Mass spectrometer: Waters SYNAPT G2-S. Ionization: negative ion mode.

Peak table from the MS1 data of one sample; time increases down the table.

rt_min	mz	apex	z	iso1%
3.36	417.844	3.3e2	-	-
3.36	329.871	3.1e2	-	-
3.36	565.805	2.2e2	-	-
3.38	498.826	3.4e2	-	-
3.38	246.920	2.7e2	-	-
3.38	170.945	2.2e2	-	-
3.40	113.990	4.0e2	-	-
3.40	341.867	3.1e2	-	-
3.40	254.905	2.2e2	-	-
3.40	578.866	2.1e2	-	-
3.41	534.874	4.4e2	-	-
3.41	326.902	3.6e2	-	-
3.43	398.901	4.4e2	-	-
3.43	326.905	3.2e2	-	-
3.43	502.894	2.8e2	-	-
3.45	602.835	3.6e2	-	-
3.45	458.879	3.6e2	-	-
3.45	184.951	3.0e2	-	-
3.45	678.793	2.9e2	-	-
3.45	237.871	2.8e2	-	-
3.45	644.846	2.6e2	-	-
3.45	520.860	2.4e2	-	-
3.45	604.868	2.3e2	-	-
3.45	290.884	2.2e2	-	-
3.47	476.839	3.4e2	-	-
3.47	238.870	3.4e2	-	-
3.47	308.918	3.2e2	-	-
3.47	256.910	3.1e2	-	-
3.47	728.852	2.7e2	-	-
3.47	828.804	2.3e2	-	-
3.48	562.894	2.6e2	-	-
3.48	716.798	2.5e2	-	-
3.51	724.870	4.2e2	-	-
3.51	262.853	2.8e2	-	-
3.51	324.897	2.5e2	-	-
3.51	214.913	2.3e2	-	-
3.51	701.780	2.1e2	-	-
3.53	488.893	3.6e2	-	-
3.53	243.946	3.0e2	-	-
3.53	612.813	2.2e2	-	-
3.55	586.855	8.9e2	-	-
3.55	308.915	4.7e2	-	-
3.55	435.855	4.1e2	-	-
3.55	489.800	3.0e2	-	-
3.55	534.879	3.0e2	-	-
3.55	508.871	2.9e2	-	-
3.55	528.822	2.8e2	-	-
3.56	397.863	3.5e2	-	-
3.56	332.882	2.1e2	-	-
3.58	392.884	4.4e2	-	-
3.58	439.820	2.9e2	-	-
3.58	598.850	2.6e2	-	-
3.60	512.852	5.0e2	-	-
3.60	453.924	3.5e2	-	-
3.60	322.863	3.1e2	-	-
3.60	728.846	3.1e2	-	-
3.60	566.814	3.0e2	-	-
3.60	716.824	2.5e2	-	-
3.60	317.882	2.3e2	-	-
3.60	596.811	2.3e2	-	-
3.60	468.894	2.2e2	-	-
3.62	502.902	4.2e2	-	-
3.62	254.906	3.0e2	-	-
3.62	420.905	2.9e2	-	-
3.62	340.873	2.8e2	-	-
3.62	570.891	2.6e2	-	-
3.63	458.880	3.0e2	-	-
3.63	254.928	2.8e2	-	-
3.63	360.973	2.5e2	-	-
3.63	796.833	2.3e2	-	-
3.63	597.776	2.1e2	-	-
3.65	244.886	6.3e2	-	-
3.65	114.989	3.0e2	-	-
3.65	376.907	2.9e2	-	-
3.65	806.781	2.1e2	-	-
3.67	379.854	3.1e2	-	-
3.67	245.894	2.9e2	-	-
3.67	104.954	2.8e2	-	-
3.67	152.916	2.4e2	-	-
3.70	518.869	1.6e3	1	21
3.70	240.929	3.3e2	-	-
3.70	243.947	2.5e2	-	-
3.70	132.927	2.5e2	-	-
3.70	738.806	2.4e2	-	-
3.70	352.916	2.3e2	-	-
3.70	261.848	2.3e2	-	-
3.70	362.852	2.2e2	-	-
3.71	231.924	3.7e2	-	-
3.71	510.880	3.2e2	-	-
3.71	526.868	2.8e2	-	-
3.71	376.086	2.2e2	-	-
3.73	366.930	7.0e2	-	-
3.73	580.840	3.6e2	-	-
3.73	160.923	3.1e2	-	-
3.75	502.909	2.7e2	-	-
3.76	498.827	2.8e2	-	-
3.76	494.911	2.6e2	-	-
3.76	239.872	2.3e2	-	-
3.78	385.874	3.8e2	-	-
3.78	318.952	3.4e2	-	-
3.78	320.924	3.2e2	-	-
3.78	724.876	2.9e2	-	-
3.78	624.843	2.7e2	-	-
3.78	676.824	2.2e2	-	-
3.80	654.843	6.6e2	-	-
3.80	529.790	3.9e2	-	-
3.80	180.913	2.9e2	-	-
3.80	324.898	2.8e2	-	-
3.80	578.868	2.5e2	-	-
3.80	354.924	2.4e2	-	-
3.82	358.936	3.4e2	-	-
3.82	86.977	2.6e2	-	-
3.83	458.875	3.3e2	-	-
3.83	262.854	2.3e2	-	-
3.83	858.806	2.2e2	-	-
3.85	576.863	3.0e2	-	-
3.85	634.796	2.7e2	-	-
3.88	317.880	3.3e2	-	-
3.88	341.862	2.7e2	-	-
3.88	376.882	2.1e2	-	-
3.90	602.833	3.0e2	-	-
3.90	490.806	2.3e2	-	-
3.90	594.849	2.2e2	-	-
3.91	314.907	6.1e2	-	-
3.91	376.906	3.4e2	-	-
3.91	246.921	3.2e2	-	-
3.91	248.901	3.0e2	-	-
3.91	528.822	2.6e2	-	-
3.91	565.806	2.1e2	-	-
3.93	322.903	5.1e2	-	-
3.93	686.806	3.0e2	-	-
3.93	385.872	3.0e2	-	-
3.93	292.988	3.0e2	-	-
3.93	664.837	2.4e2	-	-
3.93	612.812	2.4e2	-	-
3.93	557.789	2.2e2	-	-
3.95	489.804	3.1e2	-	-
3.95	250.964	2.6e2	-	-
3.95	439.822	2.3e2	-	-
3.95	245.894	2.1e2	-	-
3.96	497.818	3.2e2	-	-
3.98	790.816	2.6e2	-	-
4.00	398.902	5.1e2	-	-
4.00	648.829	3.4e2	-	-
4.00	352.918	3.3e2	-	-
4.00	718.855	3.2e2	-	-
4.00	680.797	2.6e2	-	-
4.00	279.858	2.2e2	-	-
4.02	351.252	3.8e2	-	-
4.02	796.832	2.7e2	-	-
4.02	252.937	2.6e2	-	-
4.02	308.891	2.6e2	-	-
4.02	452.864	2.4e2	-	-
4.02	196.921	2.2e2	-	-
4.02	291.882	2.2e2	-	-
4.03	466.889	4.8e2	-	-
4.03	276.948	2.1e2	-	-
4.03	447.840	2.1e2	-	-
4.06	300.901	3.0e2	-	-
4.06	240.929	3.0e2	-	-
4.06	566.804	2.8e2	-	-
4.06	670.812	2.4e2	-	-
4.06	362.853	2.3e2	-	-
4.06	451.886	2.3e2	-	-
4.06	379.923	2.2e2	-	-
4.06	344.872	2.2e2	-	-
4.08	576.857	2.7e2	-	-
4.08	610.805	2.4e2	-	-
4.10	528.858	4.6e2	-	-
4.10	412.864	2.1e2	-	-
4.11	498.827	4.5e2	-	-
4.11	435.854	3.7e2	-	-
4.11	292.047	3.7e2	-	-
4.11	149.987	2.7e2	-	-
4.13	421.811	4.2e2	-	-
4.13	676.823	2.9e2	-	-
4.13	390.892	2.9e2	-	-
4.13	150.938	2.8e2	-	-
4.13	318.951	2.4e2	-	-
4.13	666.822	2.2e2	-	-
4.13	379.855	2.2e2	-	-
4.15	466.851	3.8e2	-	-
4.15	376.879	3.1e2	-	-
4.15	210.950	3.1e2	-	-
4.15	748.787	2.3e2	-	-
4.15	468.895	2.3e2	-	-
4.16	407.852	3.6e2	-	-
4.16	244.882	3.3e2	-	-
4.16	322.864	2.8e2	-	-
4.16	360.976	2.2e2	-	-
4.18	330.915	5.1e2	-	-
4.18	502.901	3.5e2	-	-
4.18	316.886	2.4e2	-	-
4.18	596.813	2.2e2	-	-
4.20	520.868	2.6e2	-	-
4.20	292.985	2.5e2	-	-
4.22	284.268	3.0e2	-	-
4.26	258.917	3.6e2	-	-
4.26	182.956	3.4e2	-	-
4.26	358.871	2.7e2	-	-
4.26	515.895	2.4e2	-	-
4.28	244.886	5.2e2	-	-
4.28	248.901	3.0e2	-	-
4.28	211.908	3.0e2	-	-
4.28	416.893	2.9e2	-	-
4.28	476.841	2.3e2	-	-
4.30	450.882	1.6e3	-	-
4.30	648.830	2.7e2	-	-
4.30	392.850	2.4e2	-	-
4.30	790.816	2.2e2	-	-
4.31	453.926	3.6e2	-	-
4.31	394.889	3.0e2	-	-
4.33	550.841	3.4e2	-	-
4.33	344.875	2.5e2	-	-
4.33	612.808	2.1e2	-	-
4.35	534.876	5.3e2	-	-
4.35	322.897	2.3e2	-	-
4.35	482.853	2.2e2	-	-
4.35	616.825	2.2e2	-	-
4.35	245.896	2.2e2	-	-
4.36	602.827	4.0e2	-	-
4.36	300.906	3.4e2	-	-
4.36	252.938	2.4e2	-	-
4.36	329.872	2.4e2	-	-
4.36	148.957	2.3e2	-	-
4.38	186.990	7.2e2	-	-
4.38	340.867	3.5e2	-	-
4.38	176.930	3.3e2	-	-
4.38	160.922	3.0e2	-	-
4.38	417.844	2.9e2	-	-
4.38	324.863	2.6e2	-	-
4.38	360.974	2.1e2	-	-
4.40	602.862	3.1e2	-	-
4.40	468.895	2.3e2	-	-
4.40	519.873	2.2e2	-	-
4.43	298.943	9.6e2	-	-
4.43	660.862	4.6e2	-	-
4.43	596.847	3.6e2	-	-
4.43	216.944	2.7e2	-	-
4.43	536.877	2.3e2	-	-
4.43	565.805	2.3e2	-	-
4.43	279.858	2.2e2	-	-
4.44	566.819	2.8e2	-	-
4.44	684.810	2.4e2	-	-
4.46	102.971	5.1e2	-	-
4.46	738.799	3.0e2	-	-
4.46	250.965	2.5e2	-	-
4.46	184.950	2.3e2	-	-
4.46	178.051	2.2e2	-	-
4.48	374.905	4.1e2	-	-
4.48	578.869	2.5e2	-	-
4.50	349.852	2.8e2	-	-
4.50	300.901	2.3e2	-	-
4.51	434.920	5.1e2	-	-
4.51	407.850	4.3e2	-	-
4.53	118.966	3.8e2	-	-
4.53	624.843	3.0e2	-	-
4.53	234.870	2.6e2	-	-
4.53	232.914	2.3e2	-	-
4.55	442.892	4.5e2	-	-
4.55	589.901	3.2e2	-	-
4.55	521.912	3.2e2	1	42
4.55	162.955	2.8e2	-	-
4.55	612.811	2.7e2	-	-
4.55	528.824	2.6e2	-	-
4.55	311.934	2.5e2	-	-
4.55	323.221	2.4e2	-	-
4.55	227.885	2.2e2	-	-
4.55	587.858	2.2e2	-	-
4.56	322.909	4.4e2	-	-
4.56	576.858	3.5e2	-	-
4.56	754.799	3.0e2	-	-
4.56	476.837	2.7e2	-	-
4.56	796.833	2.2e2	-	-
4.56	170.944	2.1e2	-	-
4.58	618.827	3.2e2	-	-
4.61	580.840	4.2e2	-	-
4.61	121.030	3.1e2	-	-
4.61	354.923	2.7e2	-	-
4.61	562.898	2.5e2	-	-
4.61	116.929	2.2e2	-	-
4.63	318.951	3.2e2	-	-
4.63	148.957	2.2e2	-	-
4.64	394.893	2.3e2	-	-
4.64	608.841	2.2e2	-	-
4.66	222.960	4.2e2	-	-
4.66	458.878	3.0e2	-	-
4.68	306.919	6.2e2	-	-
4.68	648.823	4.0e2	-	-
4.68	322.911	3.5e2	-	-
4.68	507.808	3.3e2	-	-
4.68	728.844	3.3e2	-	-
4.68	489.805	2.8e2	-	-
4.68	166.924	2.6e2	-	-
4.68	680.795	2.2e2	-	-
4.70	582.879	9.7e2	-	-
4.70	154.947	7.9e2	-	-
4.70	89.025	3.1e2	-	-
4.70	245.895	2.6e2	-	-
4.70	557.792	2.1e2	-	-
4.70	341.865	2.1e2	-	-
4.71	420.903	2.9e2	-	-
4.71	214.915	2.5e2	-	-
4.73	317.951	5.0e2	-	-
4.73	502.902	4.4e2	-	-
4.73	529.790	3.0e2	-	-
4.73	390.891	2.9e2	-	-
4.73	212.978	2.8e2	-	-
4.73	497.819	2.4e2	-	-
4.75	382.895	9.7e2	-	-
4.75	392.885	5.0e2	-	-
4.75	376.878	4.4e2	-	-
4.75	602.828	3.7e2	-	-
4.75	385.874	3.2e2	-	-
4.75	626.876	3.0e2	-	-
4.75	570.890	2.6e2	-	-
4.75	556.880	2.5e2	-	-
4.76	592.873	7.1e2	-	-
4.76	650.869	5.5e2	-	-
4.76	322.904	4.1e2	-	-
4.76	240.930	3.9e2	-	-
4.76	290.887	3.2e2	-	-
4.76	484.881	2.4e2	-	-
4.76	132.928	2.4e2	-	-
4.79	290.948	6.1e2	-	-
4.79	440.888	6.0e2	-	-
4.79	430.838	4.6e2	-	-
4.79	385.938	3.6e2	-	-
4.79	226.876	3.5e2	-	-
4.79	372.901	3.4e2	-	-
4.79	428.904	3.0e2	-	-
4.79	664.834	3.0e2	-	-
4.79	565.811	2.6e2	-	-
4.79	317.880	2.5e2	-	-
4.79	526.873	2.1e2	-	-
4.79	644.854	2.1e2	-	-
4.79	634.801	2.1e2	-	-
4.81	368.891	3.4e2	-	-
4.81	796.836	3.1e2	-	-
4.81	716.814	2.5e2	-	-
4.81	670.846	2.4e2	-	-
4.83	164.928	4.8e2	-	-
4.83	722.830	4.3e2	-	-
4.83	602.864	3.5e2	-	-
4.83	146.939	3.1e2	-	-
4.84	196.921	3.0e2	-	-
4.84	176.961	2.7e2	-	-
4.86	280.966	5.3e2	-	-
4.86	254.906	2.5e2	-	-
4.86	460.838	2.4e2	-	-
4.86	392.849	2.2e2	-	-
4.88	444.866	6.2e2	-	-
4.88	724.869	5.6e2	-	-
4.88	624.846	2.4e2	-	-
4.88	557.791	2.3e2	-	-
4.88	565.805	2.2e2	-	-
4.90	586.856	9.9e2	-	-
4.90	162.968	3.7e2	-	-
4.90	324.898	3.5e2	-	-
4.90	792.859	2.6e2	-	-
4.90	292.891	2.1e2	-	-
4.91	146.025	3.1e2	-	-
4.91	181.977	2.6e2	-	-
4.91	544.825	2.1e2	-	-
4.93	397.860	4.2e2	-	-
4.93	316.885	2.6e2	-	-
4.93	465.847	2.3e2	-	-
4.95	249.966	5.6e2	-	-
4.95	256.910	4.0e2	-	-
4.95	243.947	3.2e2	-	-
4.95	746.780	2.4e2	-	-
4.98	434.912	5.4e2	-	-
4.98	308.891	3.0e2	-	-
4.98	182.955	2.4e2	-	-
4.98	556.864	2.3e2	-	-
4.98	451.884	2.2e2	-	-
4.99	494.911	3.9e2	-	-
4.99	232.915	2.6e2	-	-
4.99	454.925	2.2e2	-	-
4.99	670.818	2.2e2	-	-
5.01	654.839	5.2e2	-	-
5.01	686.815	2.9e2	-	-
5.01	458.878	2.9e2	-	-
5.01	760.823	2.4e2	-	-
5.01	399.833	2.2e2	-	-
5.01	468.894	2.1e2	-	-
5.03	207.012	1.1e3	-	-
5.03	244.880	3.9e2	-	-
5.03	508.874	3.2e2	-	-
5.03	358.874	3.0e2	-	-
5.03	379.922	2.5e2	-	-
5.03	822.787	2.2e2	-	-
5.04	148.900	4.6e2	-	-
5.04	156.895	3.0e2	-	-
5.04	214.913	3.0e2	-	-
5.04	416.895	2.7e2	-	-
5.04	790.818	2.6e2	-	-
5.04	498.824	2.2e2	-	-
5.04	408.852	2.2e2	-	-
5.06	195.912	5.4e2	-	-
